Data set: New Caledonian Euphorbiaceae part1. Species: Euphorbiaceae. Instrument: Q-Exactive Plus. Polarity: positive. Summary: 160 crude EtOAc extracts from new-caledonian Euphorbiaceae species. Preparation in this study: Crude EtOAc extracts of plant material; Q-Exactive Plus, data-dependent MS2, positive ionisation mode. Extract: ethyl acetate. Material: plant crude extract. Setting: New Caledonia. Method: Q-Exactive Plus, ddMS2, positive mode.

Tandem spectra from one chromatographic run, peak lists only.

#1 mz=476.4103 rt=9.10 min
m/z	intensidad
167.0703	1.00
57.0706	0.25
71.0862	0.23
151.0754	0.21
193.0861	0.17
207.1020	0.17
85.1017	0.16
81.0703	0.11
69.0705	0.10
83.0862	0.10
165.0549	0.09
165.0911	0.09
189.0914	0.08
95.0860	0.08
203.1066	0.08
177.0912	0.07
431.3521	0.07
221.1173	0.07
97.1016	0.07
179.0700	0.06

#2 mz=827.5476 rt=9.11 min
m/z	intensidad
549.2498	1.00
521.2552	0.47
548.2420	0.34
550.2530	0.23
475.2120	0.15
522.2582	0.11
503.2444	0.07
493.2607	0.07
476.2173	0.07
461.1965	0.06

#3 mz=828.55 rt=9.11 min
m/z	intensidad
549.2492	1.00
550.2529	0.52
521.2551	0.44
548.2418	0.26
522.2585	0.24
475.2115	0.11
476.2162	0.10
551.2560	0.07
493.2607	0.07
503.2443	0.06
461.1963	0.05

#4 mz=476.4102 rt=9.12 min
m/z	intensidad
167.0702	1.00
71.0862	0.28
151.0752	0.26
57.0706	0.25
207.1027	0.18
311.2945	0.16
81.0703	0.15
168.0736	0.15
69.0704	0.15
85.1016	0.14
83.0861	0.14
165.0547	0.12
193.0861	0.11
179.0703	0.11
95.0861	0.10
97.1016	0.10
189.0915	0.06
165.0911	0.06
203.1064	0.05

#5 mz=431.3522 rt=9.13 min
m/z	intensidad
167.0701	1.00
57.0706	0.34
151.0751	0.34
71.0860	0.23
165.0907	0.18
165.0547	0.15
85.1015	0.14
207.1012	0.13
193.0856	0.12
189.0911	0.11
69.0705	0.11
177.0911	0.09
81.0703	0.08
95.0859	0.08
83.0858	0.08
203.1066	0.08
179.0700	0.08
137.0598	0.07
109.1014	0.07
97.1015	0.06
217.1223	0.05
168.0738	0.05
166.0948	0.05
179.1060	0.05
55.0549	0.04
221.1168	0.04
181.0860	0.04
161.0598	0.04
175.0756	0.04

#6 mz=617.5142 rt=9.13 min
m/z	intensidad
95.0859	1.00
81.0703	0.96
67.0548	0.62
121.1011	0.56
109.1012	0.51
135.1166	0.50
69.0704	0.48
93.0701	0.45
107.0858	0.44
83.0859	0.40
149.1323	0.31
105.0699	0.26
119.0857	0.25
123.1168	0.25
57.0705	0.25
97.1013	0.25
163.1478	0.24
261.2211	0.23
133.1010	0.23
145.1010	0.23
79.0547	0.21
147.1169	0.21
339.2885	0.20
159.1164	0.20
55.0548	0.19
131.0855	0.18
71.0862	0.18
173.1322	0.18
161.1325	0.16
137.1324	0.15
57.0341	0.11
187.1482	0.11
243.2108	0.10
97.0653	0.10
175.1482	0.10
177.1633	0.10

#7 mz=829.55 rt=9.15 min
m/z	intensidad
550.2520	1.00
549.2476	0.73
522.2576	0.49
551.2551	0.32
521.2540	0.24
548.2411	0.15
476.2145	0.14
523.2610	0.14
475.2106	0.08
504.2473	0.07
477.2185	0.06
494.2628	0.06
69.0704	0.06
462.1973	0.05
493.2623	0.04

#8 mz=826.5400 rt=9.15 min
m/z	intensidad
549.2493	1.00
521.2546	0.47
548.2413	0.41
475.2113	0.20
461.1964	0.09
547.2333	0.08
503.2433	0.07
493.2596	0.06
476.2179	0.06

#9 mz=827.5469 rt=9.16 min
m/z	intensidad
549.2492	1.00
521.2544	0.48
548.2413	0.33
550.2528	0.22
475.2113	0.15
522.2582	0.10
503.2445	0.07
476.2167	0.07
493.2604	0.07
461.1957	0.06

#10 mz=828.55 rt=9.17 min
m/z	intensidad
549.2490	1.00
550.2527	0.51
521.2548	0.45
548.2419	0.27
522.2581	0.24
475.2117	0.10
476.2157	0.09
551.2563	0.07
493.2613	0.06
503.2444	0.06
461.1964	0.05
69.0705	0.05

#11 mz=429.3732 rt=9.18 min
m/z	intensidad
165.0910	1.00
57.0706	0.20
163.1116	0.16
71.0861	0.16
177.0909	0.15
191.1066	0.14
205.1224	0.14
149.0961	0.12
85.1016	0.09
95.0859	0.08
166.0941	0.07
175.1116	0.06
219.1378	0.06
81.0704	0.06
69.0705	0.05
109.1013	0.05
83.0860	0.05
164.0832	0.04

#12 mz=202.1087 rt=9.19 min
m/z	intensidad
161.0820	1.00
120.0556	0.17
202.1090	0.16
162.0871	0.07
179.0929	0.06
79.0294	0.06
121.0637	0.05
93.0452	0.05
134.0713	0.04

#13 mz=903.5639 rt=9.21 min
m/z	intensidad
538.2567	1.00
537.2498	0.80
565.2444	0.66
503.2441	0.65
521.2549	0.38
539.2603	0.22
547.2336	0.21
504.2480	0.20
566.2484	0.20
493.2614	0.16
607.2542	0.13
581.2758	0.12
465.2286	0.11
466.2355	0.11
522.2591	0.10
494.2658	0.10
625.2654	0.08
548.2388	0.08
477.2715	0.07
523.2339	0.07
451.2126	0.06
606.2469	0.06
579.2605	0.05
492.2147	0.04

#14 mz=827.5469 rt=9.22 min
m/z	intensidad
549.2495	1.00
521.2547	0.46
548.2413	0.38
550.2529	0.24
475.2127	0.14
522.2590	0.12
476.2145	0.08
503.2459	0.07
461.1959	0.06
547.2328	0.06
493.2614	0.05
69.0702	0.05

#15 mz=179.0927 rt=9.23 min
m/z	intensidad
137.0821	1.00
95.0607	0.30
56.0138	0.23
179.0931	0.18
97.0401	0.13
138.1026	0.10
136.0867	0.10
110.0713	0.07
161.0820	0.07
162.1023	0.05
120.0557	0.05
68.0500	0.05

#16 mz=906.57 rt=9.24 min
m/z	intensidad
539.2585	1.00
538.2545	0.72
540.2632	0.63
567.2528	0.53
504.2474	0.43
505.2507	0.40
566.2480	0.39
522.2582	0.28
523.2622	0.23
503.2441	0.22
537.2502	0.20
627.2778	0.17
568.2567	0.17
549.2421	0.15
466.2329	0.13
467.2368	0.13
548.2377	0.13
495.2697	0.13
494.2725	0.12
521.2544	0.12
565.2448	0.12
541.2672	0.10
608.2564	0.08
506.2554	0.08
609.2605	0.08
628.2819	0.08
582.2765	0.08
524.2470	0.07
626.2719	0.06
465.2278	0.06
547.2333	0.05
525.2409	0.05
581.2709	0.05
468.2411	0.05
477.2661	0.05
583.2812	0.05

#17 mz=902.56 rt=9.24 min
m/z	intensidad
538.2576	1.00
537.2499	0.92
503.2443	0.92
565.2446	0.84
521.2551	0.48
547.2339	0.23
493.2607	0.19
607.2551	0.14
465.2285	0.14
581.2759	0.12
466.2364	0.10
625.2654	0.09
477.2701	0.08
494.2679	0.07
579.2608	0.07
523.2338	0.07
451.2128	0.07
606.2473	0.07
504.2486	0.06
492.2180	0.05
566.2507	0.05
491.2034	0.05
520.2469	0.04

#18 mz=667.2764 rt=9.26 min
m/z	intensidad
537.2502	1.00
503.2455	0.69
563.2668	0.56
565.2460	0.53
580.2672	0.43
535.2722	0.39
607.2550	0.37
465.2292	0.35
451.2139	0.29
538.2538	0.27
466.2357	0.24
504.2477	0.23
579.2601	0.23
311.2946	0.22
492.2071	0.20
421.2390	0.19
564.2687	0.18
536.2720	0.17
566.2440	0.12
475.2481	0.12
608.2550	0.12
589.2443	0.12
452.2177	0.11
521.2512	0.07
501.2313	0.07
581.2676	0.06
422.2449	0.06
561.2484	0.06
420.2300	0.05
476.2554	0.05
69.0705	0.04
81.0704	0.04
547.2285	0.04
59.0610	0.04

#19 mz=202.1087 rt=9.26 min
m/z	intensidad
161.0823	1.00
120.0558	0.18
202.1088	0.17
162.0876	0.07
93.0451	0.06
134.0714	0.05
79.0296	0.05
179.0921	0.05

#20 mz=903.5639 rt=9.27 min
m/z	intensidad
538.2577	1.00
537.2509	0.72
565.2456	0.66
503.2450	0.65
521.2559	0.35
504.2487	0.20
566.2494	0.20
539.2613	0.19
547.2351	0.19
493.2638	0.14
607.2559	0.14
465.2294	0.13
522.2595	0.11
466.2364	0.10
494.2672	0.09
625.2667	0.07
548.2396	0.07
581.2771	0.07
477.2690	0.07
523.2367	0.07
451.2133	0.06
579.2623	0.06
606.2485	0.05
491.2044	0.04
492.2173	0.04

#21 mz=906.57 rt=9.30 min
m/z	intensidad
539.2591	1.00
538.2549	0.66
540.2635	0.63
504.2476	0.52
567.2518	0.48
505.2509	0.45
566.2481	0.44
522.2584	0.29
523.2623	0.25
503.2439	0.24
537.2502	0.19
549.2413	0.17
548.2372	0.16
494.2696	0.15
565.2443	0.15
568.2557	0.15
467.2380	0.14
521.2538	0.14
466.2329	0.13
495.2692	0.13
541.2667	0.12
608.2570	0.11
609.2601	0.10
627.2761	0.09
506.2551	0.09
582.2787	0.07
524.2467	0.07
583.2826	0.07
478.2723	0.06
465.2291	0.06
468.2426	0.06
493.2601	0.06
547.2338	0.06
607.2524	0.06
581.2706	0.06
452.2167	0.05

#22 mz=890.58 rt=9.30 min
m/z	intensidad
533.2460	1.00
532.2429	0.96
561.2408	0.53
560.2377	0.48
516.2477	0.36
504.2482	0.35
531.2402	0.33
593.2663	0.33
517.2517	0.32
505.2523	0.31
592.2639	0.31
550.2524	0.30
486.2386	0.28
551.2565	0.23
487.2458	0.22
534.2498	0.20
515.2422	0.18
559.2340	0.18
503.2435	0.15
611.2761	0.15
562.2433	0.14
549.2456	0.14
610.2724	0.14
485.2324	0.13
522.2610	0.13
523.2664	0.11
476.2094	0.11
477.2148	0.10
591.2579	0.09
594.2706	0.09
461.2241	0.09
460.2187	0.08
552.2638	0.08
542.2275	0.08
543.2308	0.07
518.2529	0.07

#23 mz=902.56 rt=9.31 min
m/z	intensidad
538.2580	1.00
503.2449	0.99
565.2451	0.89
537.2505	0.81
521.2557	0.50
547.2344	0.25
493.2616	0.18
465.2292	0.14
607.2555	0.14
581.2764	0.11
466.2371	0.11
625.2661	0.10
477.2699	0.09
504.2489	0.09
606.2479	0.07
494.2686	0.07
451.2133	0.07
579.2607	0.07
523.2344	0.06
566.2495	0.06
492.2178	0.06
491.2043	0.05
520.2476	0.05
69.0705	0.04

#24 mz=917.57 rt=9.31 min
m/z	intensidad
551.2657	1.00
552.2737	0.49
535.2335	0.24
475.2123	0.16
537.2513	0.11
519.2438	0.10
479.2466	0.08
553.2708	0.07
579.2652	0.06
517.2231	0.06
547.2347	0.06
491.2526	0.06
536.2371	0.05
493.2702	0.05
534.2249	0.04
524.2427	0.04

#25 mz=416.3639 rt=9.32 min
m/z	intensidad
151.0753	1.00
191.1065	0.25
150.0675	0.21
177.0909	0.12
152.0803	0.10
416.3649	0.06
205.1223	0.05

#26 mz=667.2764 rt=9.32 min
m/z	intensidad
537.2499	1.00
503.2449	0.64
563.2649	0.56
565.2444	0.48
580.2698	0.38
535.2722	0.34
607.2579	0.33
465.2313	0.32
451.2118	0.30
504.2500	0.24
538.2535	0.21
579.2615	0.21
466.2361	0.20
421.2374	0.18
492.2141	0.17
564.2668	0.17
536.2723	0.12
422.2437	0.11
566.2501	0.11
608.2577	0.07
420.2308	0.07
452.2150	0.06
475.2514	0.06
589.2437	0.06
229.9070	0.05
551.2289	0.05
581.2683	0.05
547.2318	0.05
623.2856	0.04
501.2271	0.04
311.2961	0.04

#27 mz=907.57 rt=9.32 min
m/z	intensidad
539.2583	1.00
540.2621	0.95
567.2522	0.61
568.2560	0.55
505.2504	0.53
541.2667	0.51
538.2543	0.48
504.2473	0.46
566.2479	0.35
523.2615	0.30
506.2541	0.30
522.2585	0.26
524.2658	0.23
628.2823	0.21
549.2401	0.21
627.2777	0.18
503.2437	0.17
495.2744	0.16
467.2358	0.15
569.2591	0.15
550.2438	0.15
548.2377	0.14
468.2413	0.13
496.2738	0.11
466.2302	0.10
521.2495	0.10
537.2467	0.10
608.2554	0.10
494.2622	0.09
609.2613	0.09
542.2704	0.09
610.2673	0.08
453.2202	0.08
582.2728	0.08
583.2795	0.08
525.2430	0.07

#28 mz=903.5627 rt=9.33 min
m/z	intensidad
538.2578	1.00
503.2450	0.75
565.2455	0.72
537.2507	0.65
521.2560	0.40
504.2492	0.22
566.2490	0.22
547.2346	0.21
539.2620	0.20
493.2628	0.16
607.2560	0.13
465.2296	0.12
466.2366	0.10
581.2766	0.10
494.2669	0.10
522.2592	0.10
625.2655	0.08
548.2391	0.08
477.2696	0.07
451.2139	0.07
606.2502	0.06
579.2612	0.06
492.2058	0.06
523.2327	0.05
491.2025	0.04

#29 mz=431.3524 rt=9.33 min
m/z	intensidad
167.0705	1.00
151.0755	0.32
57.0707	0.31
71.0862	0.20
85.1018	0.14
193.0860	0.13
165.0914	0.13
207.1015	0.12
165.0551	0.12
83.0862	0.12
69.0706	0.11
81.0704	0.10
203.1070	0.08
189.0915	0.08
177.0912	0.08
179.1065	0.07
95.0860	0.07
403.1934	0.07
179.0711	0.07
137.0598	0.07
217.1217	0.06
417.2077	0.06
97.1016	0.06
416.1962	0.06
109.1015	0.05
168.0739	0.05
55.0549	0.05
221.1177	0.05
175.0753	0.05
161.0596	0.05
402.1801	0.05
181.0859	0.04

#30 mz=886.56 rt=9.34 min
m/z	intensidad
531.2400	1.00
559.2347	0.53
503.2450	0.39
591.2609	0.34
515.2450	0.32
549.2503	0.25
485.2345	0.23
609.2712	0.13
521.2598	0.12
547.2343	0.12
475.2112	0.11
548.2410	0.10
541.2241	0.08
459.2173	0.07
486.2023	0.05
513.2296	0.05
477.2253	0.04
550.2579	0.04
607.2560	0.04

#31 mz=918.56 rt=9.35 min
m/z	intensidad
551.2662	1.00
552.2714	0.86
553.2770	0.23
535.2336	0.19
537.2523	0.15
519.2429	0.14
536.2393	0.13
547.2346	0.11
475.2135	0.11
479.2495	0.08
579.2646	0.08
503.2410	0.07
563.2281	0.07
491.2426	0.07
476.2149	0.07
607.2567	0.06
480.2549	0.06
501.2295	0.06
517.2209	0.06
69.0706	0.06
524.2458	0.06
534.2304	0.06
548.2421	0.05
523.2410	0.05
641.2645	0.05
581.2382	0.05
493.2574	0.05
509.2631	0.04
538.2639	0.04
465.2261	0.04

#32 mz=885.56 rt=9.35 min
m/z	intensidad
547.2347	1.00
503.2448	0.78
607.2559	0.33
579.2610	0.28
501.2288	0.20
549.2502	0.18
548.2410	0.18
531.2398	0.18
475.2090	0.12
534.2265	0.11
521.2612	0.11
502.2373	0.09
491.2040	0.09
559.2356	0.08
519.2401	0.07
477.2212	0.06
515.2463	0.05
535.2802	0.05
504.2496	0.05
591.2609	0.05
487.2078	0.05
485.2349	0.05
606.2501	0.04
520.2468	0.04
492.2567	0.04

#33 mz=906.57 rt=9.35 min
m/z	intensidad
539.2593	1.00
538.2554	0.69
540.2639	0.64
504.2480	0.55
567.2518	0.53
566.2485	0.48
505.2513	0.44
522.2590	0.31
503.2443	0.25
523.2624	0.24
537.2508	0.18
549.2411	0.17
548.2380	0.17
565.2451	0.15
467.2372	0.15
494.2697	0.14
568.2553	0.14
521.2545	0.13
466.2329	0.13
495.2700	0.13
608.2575	0.12
541.2677	0.12
609.2609	0.11
506.2550	0.10
627.2748	0.08
524.2581	0.07
550.2478	0.07
478.2724	0.07
465.2283	0.07
582.2794	0.06
583.2819	0.06
581.2701	0.06
468.2429	0.06
626.2687	0.06
452.2170	0.06
493.2616	0.06

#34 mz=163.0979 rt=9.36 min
m/z	intensidad
122.0716	1.00
54.0346	0.92
163.0979	0.91
81.0453	0.59
136.0871	0.58
95.0608	0.09
113.9641	0.07
121.0642	0.07
80.0376	0.06
140.0818	0.06
121.0763	0.05
135.1041	0.05
97.0763	0.05

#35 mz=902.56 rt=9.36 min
m/z	intensidad
503.2448	1.00
538.2579	0.97
565.2450	0.91
537.2504	0.78
521.2557	0.49
547.2343	0.26
493.2626	0.16
607.2554	0.14
465.2288	0.13
581.2765	0.11
466.2368	0.10
625.2656	0.10
504.2505	0.08
477.2702	0.08
491.2038	0.08
492.2174	0.08
606.2476	0.07
494.2685	0.07
566.2495	0.07
579.2607	0.07
451.2129	0.07
519.2402	0.06
523.2341	0.06
520.2476	0.05
501.2303	0.05
69.0705	0.04
548.2418	0.04

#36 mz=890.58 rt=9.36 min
m/z	intensidad
532.2431	1.00
533.2461	0.96
561.2409	0.49
560.2375	0.48
504.2481	0.37
516.2478	0.36
531.2400	0.36
593.2672	0.33
517.2513	0.31
505.2514	0.30
550.2520	0.30
592.2640	0.28
486.2383	0.26
551.2568	0.25
487.2458	0.22
515.2428	0.20
534.2491	0.20
503.2433	0.16
559.2342	0.15
549.2465	0.15
485.2339	0.14
610.2739	0.13
611.2768	0.12
477.2148	0.12
476.2116	0.11
562.2441	0.11
522.2635	0.11
523.2687	0.11
594.2684	0.10
543.2302	0.08
552.2611	0.08
460.2206	0.08
542.2264	0.08
591.2592	0.08
518.2524	0.07
461.2267	0.07

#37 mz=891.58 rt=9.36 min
m/z	intensidad
533.2463	1.00
532.2434	0.67
534.2488	0.62
561.2408	0.52
562.2443	0.39
517.2515	0.34
505.2513	0.33
560.2375	0.32
551.2567	0.31
593.2661	0.29
516.2473	0.27
504.2477	0.27
487.2440	0.25
594.2700	0.25
486.2381	0.23
506.2551	0.21
518.2544	0.20
550.2531	0.20
552.2595	0.20
531.2390	0.18
611.2753	0.16
592.2636	0.14
488.2408	0.14
535.2526	0.13
612.2804	0.13
478.2218	0.13
515.2407	0.12
477.2133	0.12
503.2426	0.10
523.2675	0.10
549.2457	0.09
563.2494	0.09
485.2320	0.08
610.2734	0.07
544.2364	0.07
461.2256	0.07

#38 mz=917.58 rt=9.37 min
m/z	intensidad
551.2651	1.00
552.2712	0.53
535.2327	0.12
479.2457	0.09
475.2105	0.08
537.2520	0.07
553.2778	0.07
519.2451	0.05
579.2626	0.05
547.2349	0.05
493.2657	0.05
550.2618	0.04

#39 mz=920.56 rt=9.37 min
m/z	intensidad
553.2747	1.00
547.2339	0.99
552.2698	0.81
503.2485	0.71
548.2390	0.69
536.2401	0.68
537.2493	0.57
607.2555	0.52
563.2294	0.51
519.2419	0.50
641.2610	0.46
535.2343	0.45
520.2450	0.43
613.2661	0.43
554.2733	0.43
608.2589	0.41
268.1556	0.40
642.2638	0.38
267.1483	0.38
549.2494	0.37
504.2501	0.35
564.2306	0.35
579.2611	0.35
69.0704	0.32
491.1961	0.32
538.2559	0.30
581.2421	0.30
501.2283	0.29
597.2369	0.29
614.2684	0.28
517.2256	0.28
551.2708	0.28
598.2391	0.27
311.2935	0.27
623.2520	0.26
518.2309	0.26

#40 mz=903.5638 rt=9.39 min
m/z	intensidad
538.2579	1.00
503.2453	0.74
565.2455	0.73
537.2510	0.69
521.2561	0.41
504.2489	0.24
547.2349	0.23
566.2491	0.23
539.2615	0.19
493.2647	0.14
607.2565	0.14
466.2362	0.13
522.2602	0.12
465.2291	0.11
581.2770	0.09
494.2692	0.09
548.2391	0.08
625.2669	0.08
492.2180	0.07
523.2357	0.07
606.2449	0.07
491.2067	0.06
477.2725	0.06
451.2129	0.06
520.2463	0.06
579.2592	0.06
69.0706	0.04
519.2398	0.04
